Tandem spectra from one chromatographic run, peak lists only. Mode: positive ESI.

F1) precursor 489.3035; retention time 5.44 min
105.033 4
182.129 4
486.277 4
489.302 100

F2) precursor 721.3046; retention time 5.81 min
143.083 6
170.105 5
261.158 6
279.173 19
280.171 6
339.192 6
421.212 11
437.193 71
438.199 14
439.196 5
481.226 8
601.256 19
602.263 6
661.279 54
662.281 17
663.288 7
719.429 8
721.303 100

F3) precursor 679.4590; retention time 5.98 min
311.127 1
337.104 1
363.114 1
365.134 1
677.352 1
677.440 2
679.460 100

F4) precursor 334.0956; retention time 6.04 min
77.039 4
105.034 78
106.037 5
149.060 100
150.063 10
160.991 48
161.995 5
179.002 32
180.005 3
197.012 20
215.022 7
249.044 7
267.054 6
327.053 2

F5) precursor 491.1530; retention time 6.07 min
105.034 62
106.037 5
149.060 91
150.063 9
160.991 20
179.002 13
197.012 7
249.044 13
267.055 11
334.096 100
335.099 11
345.064 4
371.081 24
372.084 6
389.090 5
475.106 61
476.110 18
477.112 4

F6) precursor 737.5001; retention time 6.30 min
227.126 1
423.185 1
434.219 1
554.269 1
614.280 1
674.298 2
675.299 1
734.320 5
735.322 2
735.410 2
735.470 1
737.499 100

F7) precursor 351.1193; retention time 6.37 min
123.080 4
135.117 3
159.004 3
222.969 3
277.014 5
351.120 100

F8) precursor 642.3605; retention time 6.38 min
89.059 2
111.117 2
135.119 3
188.091 7
220.036 16
250.047 2
268.056 7
286.069 4
304.079 4
337.102 3
339.289 100
340.293 30
341.293 4
351.117 4
558.313 3
639.333 2
639.373 3
639.864 3

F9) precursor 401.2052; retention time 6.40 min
197.010 6
215.026 6
271.070 11
289.077 12
293.178 4
330.197 5
345.144 45
346.145 5
401.207 100

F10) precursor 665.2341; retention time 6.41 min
335.124 5
337.103 69
338.107 17
339.109 2
351.119 100
352.122 17
353.126 3
663.426 2

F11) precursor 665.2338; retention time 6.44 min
89.058 5
141.091 5
177.109 6
337.105 53
338.108 11
351.119 41
352.121 11
357.149 8
650.367 6
650.636 8
650.881 7
661.626 5
661.872 5
662.140 7
662.385 11
662.624 5
663.360 5
663.427 100

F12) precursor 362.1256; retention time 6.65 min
77.038 4
105.033 100
106.036 7
160.990 30
161.994 2
163.074 39
164.078 4
179.001 18
197.012 10
215.023 5

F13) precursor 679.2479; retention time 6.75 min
319.193 13
320.195 2
335.215 7
337.103 37
337.203 17
338.105 7
338.205 4
339.157 6
355.212 4
365.134 100
366.137 21
367.143 3
661.346 2
676.288 3
676.394 8
676.902 7
677.402 3

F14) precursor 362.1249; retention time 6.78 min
105.033 100
106.036 7
160.990 27
161.993 2
163.074 43
164.078 5
179.001 20
197.011 11
215.021 4
243.097 10
341.068 3

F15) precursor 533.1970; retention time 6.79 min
105.033 90
106.036 8
160.990 16
163.075 100
164.078 11
179.001 11
197.011 6
240.089 6
301.107 25
362.125 54
363.128 7
381.098 41
382.102 9
399.109 28
400.113 7
503.134 93
504.138 30
521.143 11

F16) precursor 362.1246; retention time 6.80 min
77.038 3
105.033 100
106.036 7
160.990 32
161.993 3
163.074 48
164.078 5
179.001 23
197.011 11
215.022 5
243.098 14

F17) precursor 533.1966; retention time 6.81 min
105.033 89
106.036 6
149.059 5
160.990 16
163.074 100
164.078 11
179.001 11
197.011 7
301.107 23
362.124 43
381.099 45
382.103 10
399.109 31
400.113 7
503.134 89
504.138 26
505.140 6
521.144 10

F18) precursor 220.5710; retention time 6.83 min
105.033 100
106.035 7
112.991 5
147.983 14
160.990 80
161.991 6
165.992 9
175.005 4
179.000 47
179.971 6
197.010 29
215.024 11

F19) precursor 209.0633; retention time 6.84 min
105.033 63
106.038 5
117.001 12
147.982 11
160.990 100
165.022 5
165.991 8
179.000 60
180.005 10
197.010 20

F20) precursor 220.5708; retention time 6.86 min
77.038 12
81.031 4
105.033 100
106.035 6
108.973 4
117.003 6
147.985 7
152.988 4
160.990 70
165.993 11
179.001 44
184.000 6
197.009 24
215.022 8

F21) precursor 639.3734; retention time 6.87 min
89.059 2
121.063 1
124.081 1
133.086 4
144.078 2
163.076 1
177.111 2
247.206 1
291.232 1
365.135 2
366.138 1
407.204 1
451.226 1
495.251 1
636.440 1
637.365 8
637.698 7
639.371 100

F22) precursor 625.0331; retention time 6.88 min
365.134 3
393.969 3
475.991 2
477.987 4
540.003 12
541.006 2
558.013 4
622.025 100
622.688 4
623.027 21
623.360 3
625.029 59

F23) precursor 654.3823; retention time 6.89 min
89.060 2
133.085 2
144.076 2
233.068 1
335.165 2
365.134 3
551.658 1
610.018 5
610.353 6
610.686 2
624.693 1
625.360 1
651.392 1
651.452 1
652.039 5
652.372 3
652.709 3
654.380 100

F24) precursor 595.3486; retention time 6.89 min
89.059 2
102.067 1
121.065 1
124.080 1
133.086 3
144.076 1
147.080 1
165.089 1
166.088 1
177.111 2
247.205 1
407.204 1
451.227 1
495.253 1
539.276 1
593.339 8
593.673 8
595.344 100

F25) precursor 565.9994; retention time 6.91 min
89.060 2
102.068 1
121.065 2
124.081 1
133.086 5
144.077 1
165.092 1
166.091 1
177.113 2
233.071 1
247.206 2
291.232 1
407.205 2
451.230 2
495.254 1
563.990 14
564.325 11
565.996 100

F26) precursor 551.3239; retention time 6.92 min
89.060 3
121.065 3
124.081 1
133.086 5
144.077 1
165.091 1
177.114 1
233.072 1
247.206 2
271.153 1
287.149 1
291.231 1
407.204 2
451.232 2
495.260 1
549.315 18
549.650 13
551.321 100

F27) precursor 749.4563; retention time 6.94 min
89.061 1
121.066 1
124.082 1
133.087 3
155.101 1
165.093 1
177.114 1
247.207 1
291.234 1
746.444 1
746.945 1
747.447 1
749.454 100

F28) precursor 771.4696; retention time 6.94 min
89.060 1
121.066 1
124.082 1
133.087 2
177.114 1
247.208 1
291.235 1
705.428 1
768.460 1
768.959 1
769.469 1
771.467 100

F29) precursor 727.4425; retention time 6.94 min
89.061 1
102.069 1
121.066 1
124.082 1
133.087 3
155.100 1
165.093 1
177.114 1
247.208 1
291.234 1
724.432 1
724.934 1
727.440 100

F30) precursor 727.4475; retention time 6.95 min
89.061 1
121.067 1
133.088 2
177.115 1
247.210 1
291.237 1
724.439 1
724.939 1
725.441 1
727.446 100

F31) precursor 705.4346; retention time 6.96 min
89.061 1
121.067 1
133.088 2
177.115 1
247.210 1
291.237 1
365.142 1
702.424 1
702.924 1
703.427 1
705.433 100

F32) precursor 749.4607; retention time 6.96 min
89.061 1
121.066 1
124.082 1
133.089 2
177.115 1
247.212 1
291.237 1
683.417 1
683.920 1
705.432 1
705.935 1
746.450 1
746.957 1
747.458 1
749.460 100

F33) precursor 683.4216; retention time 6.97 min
89.061 1
121.067 1
133.088 2
177.116 1
247.210 1
291.237 1
680.409 2
680.912 1
681.413 1
683.419 100

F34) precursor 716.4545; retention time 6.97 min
89.062 15
133.088 22
144.080 13
177.115 14
247.210 12
291.236 11
407.210 11
451.237 15
495.263 10
683.419 100
683.920 81
684.421 39
684.922 11
691.400 21
691.905 16
713.422 20
713.923 11
714.425 7

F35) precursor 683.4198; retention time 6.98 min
89.062 1
121.067 1
133.088 1
247.209 1
291.236 1
680.411 1
680.910 1
681.413 1
683.419 100

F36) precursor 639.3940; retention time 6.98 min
89.061 1
121.067 1
124.082 1
133.088 2
165.094 1
177.115 1
247.210 1
291.238 1
596.339 1
636.383 2
636.882 1
637.387 1
639.392 100

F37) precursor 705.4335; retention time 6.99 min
89.062 1
133.088 2
165.093 1
177.117 1
247.211 1
291.237 1
365.142 2
639.393 1
639.899 1
661.404 1
661.904 1
702.423 1
702.926 1
703.427 1
705.433 100

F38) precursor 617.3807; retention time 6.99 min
89.061 1
121.067 1
124.083 1
133.088 2
165.093 1
177.115 1
247.210 1
291.237 1
477.997 1
540.014 1
574.327 1
614.370 2
614.871 1
615.374 1
617.379 100

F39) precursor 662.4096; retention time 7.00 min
89.061 2
121.067 2
133.088 4
177.115 2
247.209 2
658.898 2
659.402 2
662.409 100

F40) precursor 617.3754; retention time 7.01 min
89.061 1
121.066 1
133.087 1
247.207 1
475.999 1
477.994 1
540.011 2
558.023 1
614.365 2
614.865 1
615.370 1
617.374 100

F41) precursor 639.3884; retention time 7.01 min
89.061 1
121.065 1
133.087 1
177.114 1
247.207 1
636.380 2
636.880 1
637.385 1
639.388 100

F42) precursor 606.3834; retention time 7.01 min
89.060 19
121.066 12
133.087 26
144.078 15
147.082 8
177.114 15
247.209 22
291.235 11
407.207 25
451.234 26
495.262 18
559.321 7
573.346 100
573.850 62
574.353 30
581.329 22
581.835 13
603.354 14

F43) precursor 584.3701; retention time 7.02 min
89.061 38
121.068 19
133.088 54
144.079 21
147.082 18
166.092 15
177.113 32
247.208 40
291.235 26
363.182 22
407.208 51
451.234 52
495.260 36
551.335 100
551.837 71
552.338 20
559.319 23
581.341 26

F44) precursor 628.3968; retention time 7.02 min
89.061 12
121.066 10
133.087 22
144.079 7
177.113 11
247.207 14
291.234 7
407.212 7
451.234 16
495.262 11
595.361 100
595.862 55
596.365 19
603.342 18
603.849 8
624.868 15
625.368 23
625.864 10

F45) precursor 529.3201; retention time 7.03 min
89.061 2
102.069 1
121.066 3
133.087 1
147.082 1
165.091 1
177.115 1
247.206 1
271.152 1
331.173 1
466.751 1
486.267 1
486.767 1
507.284 1
526.309 3
526.809 2
527.315 1
529.319 100

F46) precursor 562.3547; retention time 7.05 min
89.061 26
121.065 21
133.087 25
171.103 21
177.115 20
227.130 24
233.073 16
247.206 20
347.112 50
407.205 36
445.186 21
451.236 35
495.258 23
529.319 100
529.822 30
530.319 21
537.299 20
559.322 27

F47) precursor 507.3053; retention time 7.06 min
89.060 1
121.066 2
133.087 1
135.081 1
155.069 1
165.091 1
199.096 1
214.118 1
233.072 1
243.122 1
247.206 1
271.154 1
375.201 1
479.247 1
504.294 3
504.798 2
505.298 2
507.305 100

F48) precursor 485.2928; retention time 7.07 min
89.060 1
93.070 1
121.067 2
127.037 1
133.087 2
155.068 1
199.097 1
243.122 1
271.153 1
287.148 1
331.171 1
341.305 1
391.194 1
419.227 1
482.285 4
482.785 3
483.290 2
485.291 100

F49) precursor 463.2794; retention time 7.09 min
121.064 3
331.175 4
379.162 32
380.166 7
385.183 4
397.174 28
398.183 6
415.187 23
416.187 7
417.187 3
433.195 35
434.199 11
435.196 6
451.206 14
460.271 7
460.770 6
461.275 4
463.280 100

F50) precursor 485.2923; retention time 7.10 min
89.060 6
121.065 6
133.083 2
247.207 1
257.135 2
287.147 2
308.335 2
315.183 1
331.175 2
385.176 2
407.225 2
417.217 3
440.223 2
482.280 4
482.794 2
482.960 2
483.302 2
485.292 100

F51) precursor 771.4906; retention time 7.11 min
133.085 1
734.447 1
734.948 1
771.490 100

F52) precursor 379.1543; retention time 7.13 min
91.056 5
258.990 5
321.215 7
339.224 5
341.212 6
353.204 10
371.210 4
379.154 100

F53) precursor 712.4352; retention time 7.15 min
89.060 1
124.082 1
133.088 2
177.114 1
261.225 1
305.252 1
335.194 1
353.196 1
385.185 1
683.416 1
708.496 1
709.437 1
709.504 6
709.924 1
710.507 2
712.435 100

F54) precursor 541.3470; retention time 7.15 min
85.103 1
89.062 1
121.066 1
133.086 2
177.115 1
379.160 1
397.175 1
507.306 1
538.342 2
538.843 2
539.340 1
539.657 1
541.349 100

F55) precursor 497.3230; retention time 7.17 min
89.061 3
133.087 3
145.021 1
177.115 1
233.072 1
243.124 1
319.137 1
379.165 1
385.183 1
397.177 3
415.190 3
433.200 1
478.299 1
494.314 2
494.818 2
495.315 3
495.417 1
497.323 100

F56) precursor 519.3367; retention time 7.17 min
89.060 1
133.085 1
184.074 1
516.330 2
516.832 2
517.376 47
519.336 100

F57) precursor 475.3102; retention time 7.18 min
89.061 3
133.087 3
472.302 5
472.807 4
473.348 100
475.309 93

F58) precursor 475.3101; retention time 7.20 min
89.060 2
133.087 3
472.302 5
472.798 3
473.349 45
475.309 100

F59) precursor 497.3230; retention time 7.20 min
89.060 2
133.088 2
189.046 1
339.218 1
415.189 1
494.312 2
494.817 2
495.306 1
497.322 100

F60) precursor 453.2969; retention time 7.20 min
89.061 3
133.086 2
177.113 1
233.072 2
251.083 1
271.158 1
277.108 1
313.202 1
321.215 1
339.223 2
349.164 1
365.157 1
385.180 1
450.289 5
450.793 5
451.281 1
451.786 1
453.296 100

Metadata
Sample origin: Homo sapiens
MS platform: maXis
Study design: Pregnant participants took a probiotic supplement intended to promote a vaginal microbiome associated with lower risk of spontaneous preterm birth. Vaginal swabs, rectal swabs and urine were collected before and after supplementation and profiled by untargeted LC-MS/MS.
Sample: treatment: after probiotic supplement; material: vaginal swab; method: C18 RP-UHPLC, positive, Bruker maXis Impact; clinical group: pregnant
Project: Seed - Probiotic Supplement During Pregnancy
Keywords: vaginal swabs, rectal swabs, urine, probiotic, pregnant
